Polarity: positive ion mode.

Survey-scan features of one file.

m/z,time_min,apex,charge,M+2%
119.962,6.27,1.6e1,-,-
714.057,6.27,1.2e1,-,-
113.938,6.27,8.3e0,-,-
153.961,6.27,8.1e0,-,-
130.968,6.29,1.8e1,-,-
155.973,6.29,1.0e1,-,-
679.292,6.29,6.1e0,-,-
184.926,6.31,1.2e1,-,-
142.990,6.33,2.3e1,-,-
145.931,6.33,1.4e1,-,-
185.990,6.33,1.2e1,-,-
826.353,6.33,7.1e0,-,-
124.962,6.34,1.5e1,-,-
110.974,6.34,1.2e1,-,-
135.973,6.36,2.4e1,-,-
108.517,6.36,1.5e1,-,-
823.342,6.36,1.1e1,-,-
250.867,6.36,6.1e0,-,-
100.076,6.36,5.9e0,-,-
126.968,6.39,1.2e1,-,-
784.265,6.39,6.1e0,-,-
112.961,6.41,1.7e1,-,-
759.576,6.43,1.9e1,-,-
211.438,6.43,9.1e0,-,-
241.891,6.43,7.2e0,-,-
550.648,6.43,5.1e0,-,-
114.038,6.44,1.7e1,-,-
114.972,6.44,1.7e1,-,-
839.315,6.44,5.1e0,-,-
797.092,6.46,2.2e1,-,-
185.986,6.46,1.0e1,-,-
100.144,6.46,8.1e0,-,-
202.125,6.48,6.3e0,-,-
114.968,6.51,2.1e1,-,-
147.952,6.51,1.7e1,-,-
260.879,6.51,6.1e0,-,-
100.962,6.55,1.8e1,-,-
116.970,6.55,1.5e1,-,-
181.931,6.56,1.5e1,-,-
103.963,6.56,8.0e0,-,-
179.994,6.56,5.1e0,-,-
295.886,6.58,1.0e1,-,-
187.928,6.60,2.7e1,-,-
252.859,6.60,1.0e1,-,-
102.954,6.60,8.1e0,-,-
223.993,6.61,9.1e0,-,-
153.133,6.61,8.1e0,-,-
332.868,6.61,5.1e0,-,-
155.970,6.63,8.1e0,-,-
695.230,6.65,8.1e0,-,-
650.294,6.65,5.1e0,-,-
663.275,6.67,2.3e1,-,-
119.959,6.68,2.0e1,-,-
245.889,6.68,7.1e0,-,-
113.017,6.68,7.1e0,-,-
133.933,6.68,5.1e0,-,-
211.433,6.70,1.0e1,-,-
223.071,6.70,7.1e0,-,-
550.060,6.70,7.1e0,-,-
153.964,6.72,1.5e1,-,-
181.928,6.72,1.3e1,-,-
102.510,6.73,1.2e1,-,-
739.081,6.73,7.1e0,-,-
109.513,6.73,5.8e0,-,-
243.895,6.75,1.9e1,-,-
130.967,6.75,1.5e1,-,-
187.997,6.75,6.1e0,-,-
755.086,6.77,2.0e1,-,-
146.960,6.77,6.7e0,-,-
100.427,6.80,3.0e0,-,-
177.055,6.80,3.0e0,-,-
114.972,6.82,2.0e1,-,-
302.866,6.82,1.5e1,-,-
109.968,6.82,1.1e1,-,-
195.915,6.82,7.1e0,-,-
154.967,6.84,2.7e1,-,-
185.924,6.84,1.6e1,-,-
237.079,6.84,1.2e1,-,-
211.431,6.84,1.1e1,-,-
161.970,6.84,8.1e0,-,-
142.990,6.85,2.4e1,-,-
166.956,6.87,4.1e0,-,-
100.963,6.89,2.0e1,-,-
119.965,6.89,1.2e1,-,-
141.993,6.92,1.3e1,-,-
155.973,6.92,8.1e0,-,-
153.130,6.92,8.1e0,-,-
121.960,6.92,3.0e0,-,-
156.993,6.94,1.2e1,-,-
183.926,6.94,1.0e1,-,-
313.918,6.94,9.8e0,-,-
204.979,6.94,4.3e0,-,-
124.963,6.95,1.5e1,-,-
267.908,6.95,1.0e1,-,-
758.082,6.95,5.1e0,-,-
108.965,6.97,2.3e1,-,-
135.975,6.97,2.1e1,-,-
153.130,6.97,8.1e0,-,-
202.426,6.97,5.1e0,-,-
112.957,6.99,1.5e1,-,-
128.039,6.99,8.1e0,-,-
281.059,6.99,7.1e0,-,-
289.839,7.01,7.1e0,-,-
250.870,7.02,1.1e1,-,-
241.885,7.02,8.1e0,-,-
103.961,7.02,6.1e0,-,-
301.871,7.04,1.3e1,-,-
223.067,7.04,1.2e1,-,-
126.971,7.04,9.1e0,-,-
337.835,7.04,5.1e0,-,-
310.166,7.06,1.5e1,-,-
185.989,7.06,1.1e1,-,-
207.161,7.06,3.0e0,-,-
128.955,7.07,2.6e1,-,-
135.971,7.07,2.2e1,-,-
108.962,7.07,1.9e1,-,-
304.861,7.07,1.4e1,-,-
196.004,7.07,5.8e0,-,-
392.299,7.07,4.1e0,-,-
182.964,7.09,2.2e1,-,-
295.891,7.09,1.0e1,-,-
313.907,7.09,8.1e0,-,-
179.065,7.09,5.1e0,-,-
100.960,7.11,2.3e1,-,-
291.893,7.11,1.1e1,-,-
297.088,7.12,1.8e1,-,-
147.956,7.12,1.1e1,-,-
236.944,7.12,8.1e0,-,-
100.191,7.12,6.5e0,-,-
142.989,7.14,2.2e1,-,-
158.006,7.14,1.7e1,-,-
119.961,7.14,1.6e1,-,-
126.969,7.14,1.4e1,-,-
118.969,7.16,1.0e1,-,-
103.968,7.16,9.1e0,-,-
100.211,7.16,3.0e0,-,-
116.972,7.18,1.3e1,-,-
179.072,7.18,1.0e1,-,-
252.863,7.18,8.1e0,-,-
155.971,7.18,8.1e0,-,-
187.928,7.19,2.5e1,-,-
110.980,7.19,1.2e1,-,-
112.961,7.23,2.2e1,-,-
369.126,7.23,1.1e1,-,-
236.937,7.23,7.2e0,-,-
621.237,7.26,1.8e1,-,-
153.962,7.26,1.8e1,-,-
108.963,7.26,1.6e1,-,-
313.911,7.26,7.1e0,-,-
195.921,7.26,6.1e0,-,-
149.025,7.26,5.1e0,-,-
102.953,7.26,5.1e0,-,-
207.068,7.28,1.7e1,-,-
102.510,7.28,1.3e1,-,-
189.929,7.28,1.0e1,-,-
106.909,7.28,4.1e0,-,-
121.962,7.29,7.1e0,-,-
119.959,7.31,1.8e1,-,-
183.933,7.31,1.2e1,-,-
100.431,7.31,6.1e0,-,-
654.054,7.33,8.1e0,-,-
147.960,7.33,8.0e0,-,-
109.517,7.33,7.1e0,-,-
521.183,7.35,1.6e1,-,-
100.466,7.35,8.1e0,-,-
102.096,7.35,3.0e0,-,-
109.972,7.36,1.3e1,-,-
594.369,7.38,2.3e1,-,-
161.969,7.38,1.2e1,-,-
165.981,7.38,6.1e0,-,-
118.963,7.40,1.0e1,-,-
244.900,7.40,8.1e0,-,-
236.948,7.41,7.4e0,-,-
291.831,7.41,6.2e0,-,-
445.780,7.41,5.1e0,-,-
247.887,7.41,4.1e0,-,-
114.973,7.43,1.8e1,-,-
111.521,7.43,7.1e0,-,-
108.965,7.45,2.0e1,-,-
130.971,7.45,1.7e1,-,-
267.904,7.45,1.5e1,-,-
293.887,7.45,1.2e1,-,-
295.892,7.46,1.3e1,-,-
302.870,7.46,1.3e1,-,-
101.066,7.46,1.1e1,-,-
102.011,7.48,8.7e0,-,-
281.051,7.48,7.1e0,-,-
100.322,7.48,4.1e0,-,-
124.960,7.52,1.5e1,-,-
116.975,7.52,1.4e1,-,-
130.968,7.53,2.2e1,-,-
306.892,7.53,1.2e1,-,-
106.967,7.53,4.1e0,-,-
223.992,7.55,9.1e0,-,-
310.173,7.57,1.8e1,-,-
100.963,7.57,1.5e1,-,-
141.992,7.57,1.3e1,-,-
620.233,7.57,1.2e1,-,-
149.936,7.57,6.1e0,-,-
298.854,7.58,8.4e0,-,-
188.984,7.58,7.6e0,-,-
187.930,7.60,2.5e1,-,-
184.926,7.60,1.4e1,-,-
153.130,7.60,7.1e0,-,-
124.963,7.62,1.3e1,-,-
171.155,7.62,9.1e0,-,-
108.521,7.62,8.1e0,-,-
128.031,7.62,7.1e0,-,-
183.930,7.62,6.4e0,-,-
103.961,7.62,6.0e0,-,-
181.929,7.63,1.9e1,-,-
144.991,7.65,5.1e0,-,-
182.966,7.67,2.6e1,-,-
128.955,7.67,1.9e1,-,-
100.232,7.67,6.1e0,-,-
100.732,7.67,4.6e0,-,-
130.012,7.67,3.0e0,-,-
178.996,7.69,2.2e1,-,-
165.993,7.69,6.1e0,-,-
100.350,7.69,5.9e0,-,-
111.523,7.70,8.1e0,-,-
111.967,7.70,6.2e0,-,-
100.452,7.72,1.0e1,-,-
241.889,7.72,9.1e0,-,-
112.960,7.74,1.8e1,-,-
159.967,7.74,1.1e1,-,-
297.091,7.75,1.1e1,-,-
204.974,7.75,6.1e0,-,-
116.971,7.77,2.0e1,-,-
102.509,7.77,1.3e1,-,-
142.995,7.79,2.0e1,-,-
101.073,7.79,1.1e1,-,-
149.984,7.79,4.1e0,-,-
100.311,7.79,3.0e0,-,-
124.966,7.80,1.3e1,-,-
263.902,7.80,1.0e1,-,-
179.075,7.80,7.1e0,-,-
118.969,7.80,6.1e0,-,-
109.517,7.80,5.1e0,-,-
108.518,7.84,1.3e1,-,-
109.969,7.84,1.3e1,-,-
100.963,7.86,2.3e1,-,-
161.974,7.86,7.1e0,-,-
110.980,7.87,8.6e0,-,-
236.946,7.87,7.1e0,-,-
128.034,7.87,6.1e0,-,-
183.926,7.87,6.1e0,-,-
142.994,7.89,2.5e1,-,-
114.972,7.89,2.5e1,-,-
189.928,7.89,1.1e1,-,-
185.994,7.89,8.1e0,-,-
211.433,7.89,6.1e0,-,-
171.149,7.89,6.1e0,-,-
126.970,7.92,1.9e1,-,-
220.435,7.92,4.1e0,-,-
178.993,7.94,2.2e1,-,-
184.927,7.94,1.9e1,-,-
153.962,7.94,1.7e1,-,-
183.970,7.94,8.1e0,-,-
109.514,7.94,5.1e0,-,-
121.960,7.94,4.1e0,-,-
144.968,7.96,1.0e1,-,-
110.954,7.96,6.8e0,-,-
158.005,7.97,1.5e1,-,-
291.891,7.97,1.4e1,-,-
112.958,7.99,1.6e1,-,-
185.991,7.99,1.0e1,-,-
296.893,7.99,6.1e0,-,-
408.758,7.99,4.1e0,-,-
187.927,8.01,2.4e1,-,-
272.884,8.01,6.1e0,-,-
100.440,8.01,5.1e0,-,-
114.971,8.06,1.7e1,-,-
289.851,8.06,4.1e0,-,-
310.170,8.08,1.1e1,-,-
184.931,8.09,1.9e1,-,-
101.046,8.09,4.3e0,-,-
313.918,8.11,9.8e0,-,-
155.006,8.11,7.1e0,-,-
258.880,8.13,1.0e1,-,-
111.523,8.13,9.1e0,-,-
109.514,8.13,5.1e0,-,-
241.888,8.14,1.2e1,-,-
195.993,8.14,5.1e0,-,-
170.099,8.14,3.0e0,-,-
119.959,8.16,1.6e1,-,-
135.973,8.18,2.2e1,-,-
103.965,8.18,1.0e1,-,-
100.959,8.20,1.4e1,-,-
111.973,8.20,9.0e0,-,-
149.989,8.20,6.1e0,-,-
171.155,8.20,3.0e0,-,-
118.964,8.25,8.1e0,-,-
124.962,8.26,1.1e1,-,-
244.891,8.26,8.1e0,-,-
112.520,8.26,6.8e0,-,-
128.036,8.26,6.1e0,-,-
281.057,8.28,1.0e1,-,-
128.954,8.30,1.9e1,-,-
109.516,8.30,6.1e0,-,-
243.889,8.31,2.1e1,-,-
313.908,8.31,1.1e1,-,-
102.508,8.33,1.8e1,-,-
184.930,8.33,1.5e1,-,-
257.862,8.33,7.1e0,-,-
108.910,8.33,4.1e0,-,-
109.972,8.35,1.8e1,-,-
153.133,8.35,1.2e1,-,-
181.928,8.37,1.5e1,-,-
135.927,8.37,6.1e0,-,-
116.968,8.38,1.6e1,-,-
149.940,8.38,9.3e0,-,-
202.435,8.38,4.1e0,-,-
265.907,8.40,4.1e0,-,-
149.028,8.42,6.1e0,-,-
101.609,8.42,3.0e0,-,-
185.925,8.43,2.0e1,-,-
100.472,8.43,6.0e0,-,-
128.033,8.43,5.9e0,-,-
248.865,8.43,5.1e0,-,-
113.019,8.43,4.1e0,-,-
187.929,8.45,2.6e1,-,-
142.996,8.45,2.1e1,-,-
223.068,8.45,1.8e1,-,-
109.970,8.45,1.4e1,-,-
100.154,8.45,6.1e0,-,-
243.887,8.47,2.3e1,-,-
185.989,8.47,1.4e1,-,-
291.885,8.47,1.3e1,-,-
127.968,8.47,3.0e0,-,-
100.962,8.48,1.9e1,-,-
101.183,8.48,3.0e0,-,-
121.960,8.50,6.1e0,-,-
100.299,8.50,5.1e0,-,-
245.886,8.52,1.5e1,-,-
109.516,8.52,8.1e0,-,-
112.958,8.55,1.4e1,-,-
313.910,8.55,1.1e1,-,-
178.993,8.59,2.3e1,-,-
161.977,8.59,1.4e1,-,-
293.891,8.59,1.0e1,-,-
308.892,8.59,6.1e0,-,-
128.958,8.60,1.9e1,-,-
301.871,8.60,1.0e1,-,-
111.522,8.62,1.7e1,-,-
126.975,8.62,1.3e1,-,-
149.020,8.62,6.1e0,-,-
100.089,8.62,5.1e0,-,-
183.929,8.65,1.3e1,-,-
149.991,8.67,6.1e0,-,-
111.973,8.69,7.1e0,-,-
100.960,8.72,2.4e1,-,-
243.887,8.72,2.2e1,-,-
153.964,8.72,1.8e1,-,-
265.864,8.72,6.1e0,-,-
130.969,8.74,1.9e1,-,-
102.509,8.74,1.7e1,-,-
128.032,8.74,9.1e0,-,-
100.145,8.76,6.1e0,-,-
182.965,8.77,2.4e1,-,-
189.933,8.79,1.2e1,-,-
332.827,8.79,5.1e0,-,-
284.910,8.81,6.1e0,-,-
124.963,8.82,1.3e1,-,-
155.981,8.82,1.1e1,-,-
159.964,8.82,9.8e0,-,-
149.938,8.82,8.5e0,-,-
109.974,8.84,1.2e1,-,-
331.844,8.84,5.1e0,-,-
153.129,8.86,9.1e0,-,-
108.961,8.88,1.6e1,-,-
187.929,8.89,2.7e1,-,-
158.005,8.89,1.4e1,-,-
102.963,8.91,6.1e0,-,-
179.073,8.91,5.1e0,-,-
178.999,8.93,2.1e1,-,-
130.973,8.93,1.3e1,-,-
108.518,8.93,1.3e1,-,-
144.967,8.93,1.3e1,-,-
153.968,8.94,1.1e1,-,-
302.867,8.94,1.0e1,-,-
101.069,8.96,2.0e1,-,-
181.932,8.96,1.1e1,-,-
241.888,8.96,1.0e1,-,-
236.937,8.96,7.1e0,-,-
425.146,8.98,1.8e1,-,-
161.970,8.98,4.1e0,-,-
222.058,9.01,2.5e1,-,-
321.045,9.01,1.2e1,-,-
241.888,9.01,1.0e1,-,-
479.089,9.03,9.1e0,-,-
295.585,9.03,5.1e0,-,-
185.925,9.05,2.1e1,-,-
128.953,9.05,1.8e1,-,-
119.959,9.05,1.3e1,-,-
297.089,9.05,1.2e1,-,-
223.993,9.05,1.1e1,-,-
178.994,9.06,2.0e1,-,-
112.961,9.06,1.8e1,-,-
102.094,9.06,1.7e1,-,-
